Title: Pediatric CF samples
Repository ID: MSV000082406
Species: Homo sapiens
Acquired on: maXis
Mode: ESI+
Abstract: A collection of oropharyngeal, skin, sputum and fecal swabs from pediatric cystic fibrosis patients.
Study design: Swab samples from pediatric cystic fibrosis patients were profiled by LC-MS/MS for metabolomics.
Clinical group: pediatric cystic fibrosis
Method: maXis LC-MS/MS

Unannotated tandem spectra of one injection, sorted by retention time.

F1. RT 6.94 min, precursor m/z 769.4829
89.060; 19
131.071; 19
133.085; 70
175.095; 18
177.111; 60
188.102; 20
221.136; 26
247.204; 30
291.230; 46
335.255; 19
766.502; 52
767.004; 74
767.508; 39
769.483; 100

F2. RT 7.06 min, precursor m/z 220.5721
77.038; 4
105.033; 61
106.036; 5
160.991; 13
179.002; 17
184.001; 3
197.010; 29
198.014; 4
199.043; 7
202.014; 10
202.047; 3
215.021; 100
216.026; 10
217.023; 4

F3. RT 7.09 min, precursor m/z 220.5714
105.033; 100
106.036; 8
107.041; 8
147.987; 6
160.989; 42
165.991; 5
167.001; 5
179.000; 28
197.012; 38
198.013; 8
202.015; 19
215.021; 96
216.022; 9
219.013; 4

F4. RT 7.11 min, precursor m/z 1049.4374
365.134; 3
707.289; 100
707.421; 2
708.294; 42
709.294; 13
710.288; 2
711.301; 2
725.300; 18
726.299; 7

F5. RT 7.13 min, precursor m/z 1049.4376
365.135; 4
707.291; 100
708.295; 48
709.297; 15
710.298; 4
725.299; 17
726.302; 5

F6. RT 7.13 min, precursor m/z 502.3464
105.034; 22
163.075; 100
164.080; 14
239.149; 12
247.201; 21
293.118; 15
353.214; 13
354.134; 61
355.137; 25
383.130; 21
384.134; 10
487.157; 83
488.164; 50
489.158; 39

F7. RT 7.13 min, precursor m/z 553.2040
86.951; 7
105.034; 13
121.064; 9
149.060; 23
163.080; 8
164.080; 7
166.082; 8
333.092; 32
334.097; 8
365.130; 6
431.171; 18
432.167; 11
551.324; 28
553.204; 100

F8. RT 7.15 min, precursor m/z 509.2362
105.033; 15
163.074; 44
164.081; 3
240.086; 3
261.076; 3
301.108; 42
362.126; 100
363.132; 8
381.098; 5
399.113; 20
503.136; 48
504.138; 13
505.139; 3
507.302; 2

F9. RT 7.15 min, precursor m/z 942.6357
89.060; 19
133.086; 29
175.096; 21
177.112; 43
247.206; 16
248.205; 14
265.160; 15
291.227; 34
309.187; 10
317.248; 16
335.252; 16
925.621; 17
926.625; 28
942.636; 100

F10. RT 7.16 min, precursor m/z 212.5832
105.034; 95
106.036; 13
147.010; 8
147.117; 6
147.989; 8
163.020; 6
164.030; 6
181.035; 32
197.012; 12
199.044; 100
200.046; 29
201.041; 27
203.055; 7
203.115; 6

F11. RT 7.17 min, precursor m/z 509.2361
105.032; 21
133.088; 7
163.074; 61
164.078; 12
301.108; 35
362.127; 100
363.134; 8
365.134; 7
381.100; 13
399.111; 25
400.121; 7
487.152; 8
503.137; 50
504.141; 20

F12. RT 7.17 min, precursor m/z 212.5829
105.033; 79
105.055; 7
117.036; 6
149.059; 8
163.022; 9
173.015; 7
179.004; 6
181.036; 21
183.034; 5
186.059; 7
199.046; 100
200.047; 28
201.043; 23
203.051; 8

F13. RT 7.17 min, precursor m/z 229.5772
105.034; 32
106.037; 6
117.000; 3
118.978; 2
131.003; 4
150.065; 3
160.990; 22
179.001; 17
191.057; 3
197.011; 34
202.011; 5
212.014; 3
215.022; 100
216.029; 2

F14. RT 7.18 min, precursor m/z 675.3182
149.059; 9
163.075; 35
164.077; 4
241.212; 4
335.222; 3
337.104; 40
337.207; 11
343.153; 5
351.184; 4
352.187; 4
365.134; 100
366.137; 6
369.194; 10
675.319; 7

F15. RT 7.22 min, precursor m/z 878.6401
89.060; 21
117.093; 9
133.085; 100
161.115; 10
175.096; 13
177.113; 47
221.142; 19
265.164; 9
271.263; 8
353.213; 12
861.610; 12
862.619; 10
875.521; 8
878.644; 69

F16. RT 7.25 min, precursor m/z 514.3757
89.061; 13
105.033; 14
133.086; 100
163.078; 20
177.111; 29
183.211; 10
195.123; 12
265.165; 18
302.110; 10
309.187; 11
315.291; 10
362.129; 32
503.135; 14
504.142; 15

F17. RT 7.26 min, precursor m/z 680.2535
133.085; 3
247.206; 3
291.231; 2
337.103; 34
337.203; 3
338.111; 4
365.134; 100
366.137; 20
367.141; 3

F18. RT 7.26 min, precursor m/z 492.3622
89.060; 34
131.068; 14
133.084; 100
175.112; 12
177.110; 71
188.101; 13
221.135; 21
227.228; 13
283.169; 11
289.162; 18
309.185; 12
331.178; 14
395.228; 11
489.317; 17

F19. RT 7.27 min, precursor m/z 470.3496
89.059; 12
103.032; 11
133.085; 100
175.100; 13
177.112; 57
221.138; 16
265.167; 15
283.188; 13
333.189; 15
377.212; 14
411.280; 17
413.121; 11
415.262; 11
454.342; 18

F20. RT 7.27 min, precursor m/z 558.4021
89.059; 25
107.084; 18
133.085; 100
149.058; 30
163.074; 61
177.112; 57
221.135; 35
283.176; 27
307.262; 19
371.223; 18
419.379; 33
449.361; 30
477.387; 18
543.469; 20

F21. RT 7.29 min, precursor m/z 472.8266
89.062; 16
133.086; 80
177.110; 100
178.116; 16
183.213; 32
188.101; 21
195.119; 22
283.176; 25
289.159; 16
327.216; 15
331.173; 33
333.190; 40
385.256; 15
471.308; 15

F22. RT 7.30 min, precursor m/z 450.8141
89.059; 35
133.084; 98
177.110; 86
239.148; 34
241.130; 24
241.213; 100
283.174; 25
327.202; 23
337.204; 24
375.198; 42
415.177; 25
428.273; 22
433.192; 33
435.202; 21

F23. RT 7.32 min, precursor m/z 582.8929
89.060; 35
133.085; 100
161.119; 12
175.099; 12
177.113; 32
221.135; 14
241.218; 37
265.166; 18
283.176; 12
289.163; 15
301.143; 29
333.195; 14
580.349; 17
581.290; 19

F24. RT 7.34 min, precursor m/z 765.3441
365.134; 100
366.137; 21
367.135; 3
423.196; 38
424.204; 8

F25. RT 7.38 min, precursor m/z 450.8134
89.059; 98
133.084; 100
149.058; 38
177.110; 100
221.135; 24
241.214; 45
283.171; 21
340.714; 18
371.207; 20
379.162; 18
397.169; 18
419.237; 18
433.194; 63
434.201; 18

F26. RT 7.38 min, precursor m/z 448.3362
87.045; 22
89.058; 16
111.118; 16
133.085; 100
134.094; 17
149.061; 39
177.112; 92
221.137; 45
239.155; 24
289.168; 18
333.186; 19
419.219; 15
433.192; 63
445.290; 15

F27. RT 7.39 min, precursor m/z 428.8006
89.062; 35
107.087; 36
133.085; 100
147.115; 22
157.100; 25
159.114; 51
177.110; 82
247.234; 22
309.276; 72
333.181; 22
393.348; 27
411.362; 64
419.231; 30
426.261; 23

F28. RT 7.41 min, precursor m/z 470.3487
89.058; 13
102.068; 9
124.081; 12
133.085; 100
134.088; 7
177.112; 96
178.116; 10
219.121; 9
221.136; 43
265.164; 10
289.165; 10
331.171; 7
375.198; 13
415.254; 12

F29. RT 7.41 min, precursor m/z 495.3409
89.060; 26
102.067; 15
133.085; 100
146.093; 12
177.111; 58
178.116; 17
188.102; 28
221.142; 15
241.217; 17
283.173; 24
289.155; 16
333.188; 28
375.199; 17
377.211; 15

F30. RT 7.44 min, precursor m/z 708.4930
177.114; 2
184.075; 1
337.101; 2
365.135; 37
366.138; 8
706.485; 2
708.492; 100

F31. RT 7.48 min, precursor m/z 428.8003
89.058; 26
133.086; 100
134.087; 11
144.075; 13
149.056; 16
177.111; 42
178.117; 11
221.133; 21
289.161; 11
309.278; 12
333.186; 30
377.209; 22
378.217; 14
406.257; 12

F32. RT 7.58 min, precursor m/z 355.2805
99.087; 10
121.102; 8
129.021; 7
173.069; 7
176.024; 7
184.078; 7
207.048; 7
250.934; 7
253.137; 7
261.119; 8
327.243; 7
339.217; 8
353.259; 20
355.279; 100

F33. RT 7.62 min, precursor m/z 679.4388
184.076; 1
206.101; 4
337.104; 43
338.110; 8
339.108; 2
365.134; 73
366.139; 16
498.378; 2
619.439; 2
635.394; 3
677.442; 16
679.437; 100

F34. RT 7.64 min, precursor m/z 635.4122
149.099; 2
181.102; 1
184.072; 4
319.218; 2
321.118; 1
337.102; 9
338.110; 3
433.195; 1
455.274; 1
592.378; 1
632.423; 2
633.439; 15
633.640; 1
635.412; 100

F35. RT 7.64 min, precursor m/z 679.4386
279.225; 2
337.102; 46
338.106; 9
339.111; 2
365.134; 92
366.138; 22
367.139; 4
385.192; 2
635.396; 4
677.449; 18
679.437; 100

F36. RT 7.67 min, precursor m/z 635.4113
184.077; 3
251.089; 2
289.215; 2
325.198; 2
337.103; 8
338.104; 3
347.253; 2
356.290; 1
575.414; 2
576.409; 2
591.363; 4
632.411; 6
633.415; 28
635.412; 100

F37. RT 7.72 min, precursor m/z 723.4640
87.043; 2
149.056; 2
170.081; 2
329.049; 1
337.115; 2
353.203; 2
399.311; 2
409.212; 3
425.187; 1
544.411; 2
663.466; 2
679.432; 4
721.500; 18
723.464; 100

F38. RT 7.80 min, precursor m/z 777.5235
355.280; 83
356.284; 17
357.285; 2
389.167; 2
424.250; 2
445.230; 100
446.235; 22

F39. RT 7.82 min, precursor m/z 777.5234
355.280; 92
356.282; 21
389.166; 3
445.230; 100
446.234; 21
447.239; 5

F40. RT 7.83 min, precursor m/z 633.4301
125.001; 3
145.089; 2
149.061; 6
184.062; 3
221.145; 3
325.198; 15
326.200; 4
327.212; 3
337.108; 8
397.375; 2
575.414; 3
576.411; 4
631.418; 13
633.436; 100

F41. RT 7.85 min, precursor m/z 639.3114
133.084; 2
269.132; 3
325.197; 100
326.201; 12
327.202; 2
337.102; 67
338.106; 13
339.112; 2
355.279; 5
636.408; 4
637.417; 2

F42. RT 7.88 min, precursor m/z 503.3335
105.036; 5
141.054; 4
147.115; 4
201.076; 4
213.166; 4
291.177; 3
315.090; 5
322.734; 3
381.242; 5
443.329; 6
485.341; 6
501.373; 100
501.577; 4
503.335; 65

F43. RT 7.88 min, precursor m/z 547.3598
97.068; 4
195.145; 4
207.099; 4
233.078; 6
261.107; 9
311.255; 10
337.104; 17
413.258; 5
487.365; 7
503.324; 5
529.370; 7
544.382; 4
545.401; 100
547.362; 46

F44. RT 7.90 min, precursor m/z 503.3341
106.090; 4
121.100; 4
345.225; 4
354.265; 4
442.318; 4
443.335; 11
445.224; 4
459.301; 4
485.331; 12
500.345; 4
501.266; 6
501.338; 81
501.370; 100
503.338; 90

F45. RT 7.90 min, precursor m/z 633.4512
133.086; 3
145.087; 5
147.115; 3
149.058; 4
303.221; 2
325.198; 5
326.206; 4
337.102; 8
338.112; 4
343.177; 2
365.133; 3
398.257; 2
631.422; 7
633.452; 100

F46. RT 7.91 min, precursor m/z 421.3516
85.102; 4
89.058; 3
106.985; 3
133.085; 14
134.983; 20
152.995; 81
162.979; 48
163.984; 8
167.026; 3
171.003; 4
180.990; 100
181.990; 3
198.998; 11
237.055; 5

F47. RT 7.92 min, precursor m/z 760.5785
89.063; 9
117.089; 5
133.085; 30
177.112; 15
178.116; 4
184.073; 33
185.077; 5
197.230; 9
221.137; 4
445.233; 100
446.233; 22
447.234; 5
743.564; 6
760.571; 15

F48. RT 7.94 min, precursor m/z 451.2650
91.055; 9
99.004; 8
105.068; 10
163.162; 9
229.195; 9
239.158; 12
253.122; 11
257.138; 8
285.113; 9
307.231; 9
395.202; 15
395.258; 10
447.207; 9
451.265; 100

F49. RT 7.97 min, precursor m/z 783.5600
184.074; 7
355.281; 100
355.347; 2
356.283; 23
357.285; 3
445.235; 3
451.265; 30
452.269; 8
781.515; 2

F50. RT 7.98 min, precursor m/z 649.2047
107.081; 2
149.061; 15
163.076; 4
184.073; 5
237.148; 2
337.103; 89
338.108; 12
339.109; 3
355.278; 4
365.133; 9
457.144; 2
527.162; 4
647.416; 5
649.206; 100

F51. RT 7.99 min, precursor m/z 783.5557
133.084; 5
184.073; 40
315.192; 4
337.102; 5
355.282; 100
356.282; 17
357.284; 6
445.228; 5
451.263; 30
452.271; 6
493.244; 7
497.270; 78
498.279; 16
781.481; 6

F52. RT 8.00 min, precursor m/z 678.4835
89.060; 3
184.072; 4
243.096; 2
337.102; 50
338.109; 9
365.134; 100
366.138; 26
367.149; 2
678.483; 43

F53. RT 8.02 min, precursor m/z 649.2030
149.057; 6
163.075; 3
311.260; 4
337.104; 100
338.106; 13
339.106; 2
365.134; 12
647.436; 3
647.476; 2
649.202; 20

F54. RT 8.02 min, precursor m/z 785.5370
184.073; 17
311.254; 4
355.278; 10
356.283; 3
445.233; 3
497.271; 100
498.275; 20
499.283; 4

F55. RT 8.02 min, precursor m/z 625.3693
105.034; 7
133.087; 6
163.074; 31
177.111; 3
261.108; 13
311.254; 20
312.261; 3
325.196; 14
337.103; 100
338.106; 17
393.347; 4
409.125; 5
415.252; 3
507.193; 4

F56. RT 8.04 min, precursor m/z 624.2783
105.032; 22
133.083; 3
133.106; 3
163.075; 91
164.077; 15
195.100; 3
311.253; 25
312.258; 6
325.193; 17
337.104; 100
338.105; 22
411.364; 8
429.370; 9
507.191; 3

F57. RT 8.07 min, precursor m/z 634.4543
111.081; 6
227.123; 8
284.128; 7
325.193; 9
337.103; 29
338.106; 7
365.126; 6
410.134; 7
508.221; 5
631.236; 21
631.415; 30
632.243; 6
632.424; 20
634.455; 100

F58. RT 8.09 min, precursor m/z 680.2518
337.103; 51
338.104; 9
355.281; 3
365.135; 100
366.136; 23
367.147; 3
615.424; 3
677.478; 14
678.481; 8

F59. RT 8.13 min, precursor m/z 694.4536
184.072; 61
301.102; 21
337.101; 32
338.112; 24
355.280; 100
356.282; 23
365.140; 20
366.140; 24
682.948; 18
685.425; 27
685.932; 36
686.938; 22
691.445; 40
692.500; 19

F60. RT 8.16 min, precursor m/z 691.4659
85.099; 12
133.086; 32
177.109; 31
184.072; 13
261.110; 12
337.109; 31
451.263; 100
452.273; 20
510.414; 42
511.419; 15
683.444; 11
685.929; 18
688.405; 11
689.423; 21

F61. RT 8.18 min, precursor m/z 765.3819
184.075; 3
337.104; 20
338.106; 5
451.265; 100
451.316; 3
452.269; 19
453.267; 4

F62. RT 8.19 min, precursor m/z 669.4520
133.086; 14
163.073; 16
177.115; 14
325.196; 90
326.197; 10
337.097; 11
353.079; 16
365.136; 100
366.142; 24
475.172; 12
587.258; 10
660.941; 14
661.439; 11
663.412; 26

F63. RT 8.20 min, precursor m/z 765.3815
184.072; 7
337.104; 32
338.110; 4
451.265; 100
452.271; 27
453.277; 5
762.965; 2

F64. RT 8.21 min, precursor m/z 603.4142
89.060; 17
133.084; 15
177.114; 31
195.045; 16
261.106; 34
301.100; 22
321.204; 15
337.105; 18
365.132; 100
366.138; 23
433.182; 16
452.760; 15
521.244; 16
601.410; 14

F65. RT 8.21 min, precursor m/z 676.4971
149.060; 4
163.075; 4
177.113; 2
184.072; 4
289.253; 4
333.292; 3
337.103; 56
338.106; 7
365.135; 100
366.140; 18
673.483; 2
674.404; 17
674.910; 4

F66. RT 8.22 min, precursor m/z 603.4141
133.088; 36
178.122; 15
257.082; 14
261.108; 15
337.101; 19
365.134; 100
366.140; 14
477.214; 18
587.253; 16
594.898; 24
601.214; 19
601.400; 27
601.436; 19
603.421; 48

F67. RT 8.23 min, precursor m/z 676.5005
133.084; 3
163.074; 7
184.075; 3
289.252; 4
337.103; 36
338.107; 8
365.134; 100
366.139; 15
674.399; 6
674.920; 3

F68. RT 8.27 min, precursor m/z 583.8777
124.999; 37
133.085; 100
141.159; 38
147.101; 63
177.114; 83
221.135; 43
301.104; 37
337.110; 51
357.264; 46
371.224; 55
455.163; 56
567.457; 78
575.361; 86
575.861; 47

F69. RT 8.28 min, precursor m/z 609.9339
117.089; 25
177.114; 13
197.116; 16
226.945; 13
233.172; 34
291.218; 15
293.182; 13
337.093; 27
365.125; 24
395.362; 46
411.357; 41
412.362; 15
598.378; 21
608.367; 100

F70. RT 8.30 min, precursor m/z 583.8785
133.085; 100
141.164; 34
177.114; 56
221.135; 64
267.155; 28
269.134; 34
309.057; 30
337.102; 33
345.130; 35
371.221; 44
433.178; 30
499.186; 30
543.228; 32
565.267; 38

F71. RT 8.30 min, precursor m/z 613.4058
137.131; 7
145.099; 6
256.160; 4
271.074; 5
337.087; 7
365.129; 5
368.253; 5
395.364; 8
411.361; 10
447.287; 5
553.318; 5
610.392; 7
611.414; 7
613.410; 100

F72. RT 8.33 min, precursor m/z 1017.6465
161.087; 8
190.136; 9
195.100; 10
229.223; 11
412.367; 13
500.381; 9
696.355; 9
996.661; 27
997.666; 8
998.669; 13
1013.490; 11
1014.486; 12
1015.478; 8
1017.643; 100

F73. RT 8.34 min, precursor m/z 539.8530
103.081; 38
131.070; 39
133.085; 57
169.027; 65
177.117; 72
178.116; 50
213.058; 39
221.139; 48
327.196; 100
445.310; 57
455.160; 52
499.190; 63
522.511; 46
523.413; 51

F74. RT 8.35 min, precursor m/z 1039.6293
226.148; 5
325.232; 6
335.185; 4
411.362; 5
412.371; 5
419.755; 5
432.326; 5
483.445; 7
499.376; 6
524.659; 5
615.419; 7
726.122; 6
777.305; 4
1039.631; 100

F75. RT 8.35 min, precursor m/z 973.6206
161.114; 6
377.418; 6
395.650; 7
471.326; 6
499.363; 10
500.375; 9
562.292; 6
582.621; 7
621.655; 7
683.320; 7
952.652; 9
953.651; 8
971.454; 5
973.618; 100

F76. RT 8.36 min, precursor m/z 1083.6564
411.361; 5
434.733; 5
491.330; 6
495.254; 5
499.370; 4
594.795; 4
610.279; 5
613.419; 5
701.075; 6
751.327; 6
755.329; 5
796.600; 5
896.155; 5
1083.652; 100

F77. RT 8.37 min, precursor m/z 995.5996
117.068; 5
117.088; 5
170.106; 6
200.032; 6
291.227; 5
307.264; 6
337.095; 7
434.217; 7
471.356; 7
483.504; 5
538.278; 6
709.453; 6
776.794; 6
995.607; 100

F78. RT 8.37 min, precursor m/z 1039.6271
99.046; 4
125.102; 5
294.219; 3
337.100; 4
360.887; 4
447.000; 3
528.422; 5
621.219; 3
706.058; 3
709.677; 4
837.289; 5
921.571; 4
1037.704; 5
1039.627; 100

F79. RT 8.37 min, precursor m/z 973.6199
229.195; 6
273.242; 6
337.104; 11
385.282; 6
499.375; 23
500.382; 8
524.853; 5
587.293; 6
591.348; 6
643.447; 6
923.422; 6
952.638; 17
953.643; 12
973.623; 100

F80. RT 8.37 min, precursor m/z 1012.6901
141.166; 8
185.187; 11
229.213; 9
273.242; 7
313.902; 7
459.274; 9
474.753; 8
499.377; 8
543.490; 7
547.316; 7
639.000; 8
995.663; 100
996.663; 62
997.675; 16

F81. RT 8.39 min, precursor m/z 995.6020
177.109; 8
233.124; 5
326.194; 5
328.197; 4
399.232; 4
428.244; 4
507.320; 5
519.477; 6
603.308; 4
611.036; 4
658.643; 4
962.828; 4
993.727; 5
995.597; 100

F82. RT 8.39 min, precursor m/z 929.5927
105.030; 5
133.088; 5
337.105; 11
385.213; 4
429.272; 5
482.369; 7
505.358; 6
587.305; 6
908.618; 9
909.628; 14
910.638; 7
927.460; 18
927.568; 6
929.595; 100

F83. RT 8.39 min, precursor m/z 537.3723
89.056; 23
133.085; 100
177.109; 38
197.231; 17
233.077; 20
325.197; 30
327.201; 67
411.137; 17
433.175; 18
478.207; 14
523.411; 15
531.344; 13
535.378; 20
537.376; 14

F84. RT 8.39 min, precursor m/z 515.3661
124.997; 11
177.109; 9
209.117; 7
213.046; 6
233.075; 8
301.099; 14
397.272; 16
398.275; 9
437.245; 7
439.281; 10
455.159; 9
455.305; 7
513.359; 20
515.361; 100

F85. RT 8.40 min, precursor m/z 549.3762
109.100; 4
117.090; 6
174.074; 3
200.129; 4
233.078; 4
243.120; 5
337.106; 20
338.099; 6
356.237; 4
421.235; 5
546.398; 23
547.370; 8
547.412; 12
549.372; 100

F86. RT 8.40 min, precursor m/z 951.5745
119.087; 5
134.087; 9
338.102; 6
351.167; 7
355.227; 5
359.397; 6
377.196; 8
482.089; 6
499.409; 6
508.143; 5
523.041; 5
649.334; 5
949.588; 6
951.572; 100

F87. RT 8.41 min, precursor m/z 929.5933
164.921; 9
185.195; 7
309.184; 6
337.101; 14
367.247; 6
533.354; 6
576.033; 7
616.432; 7
863.520; 11
867.434; 11
908.629; 15
909.608; 14
927.451; 16
929.593; 100

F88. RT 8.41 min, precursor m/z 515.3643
89.060; 12
133.087; 9
163.113; 10
193.127; 8
239.069; 9
323.088; 9
349.185; 9
385.137; 17
397.271; 19
398.284; 11
455.316; 8
513.306; 9
513.351; 39
515.370; 100

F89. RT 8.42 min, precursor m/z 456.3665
90.063; 20
107.083; 20
121.066; 100
135.075; 18
145.105; 24
147.119; 30
149.135; 20
173.129; 19
278.213; 29
281.156; 19
337.109; 21
395.373; 24
421.346; 54
439.355; 31

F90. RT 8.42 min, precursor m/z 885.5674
159.082; 6
177.112; 11
337.128; 10
351.250; 6
353.214; 6
407.280; 7
411.140; 6
419.231; 7
445.315; 7
639.341; 7
717.434; 6
864.584; 9
865.597; 9
885.563; 100

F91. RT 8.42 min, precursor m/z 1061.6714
131.071; 8
133.088; 11
227.130; 9
273.265; 7
301.188; 7
337.103; 7
338.108; 7
366.094; 7
415.348; 12
467.358; 8
613.405; 9
1040.698; 21
1041.708; 11
1061.677; 100
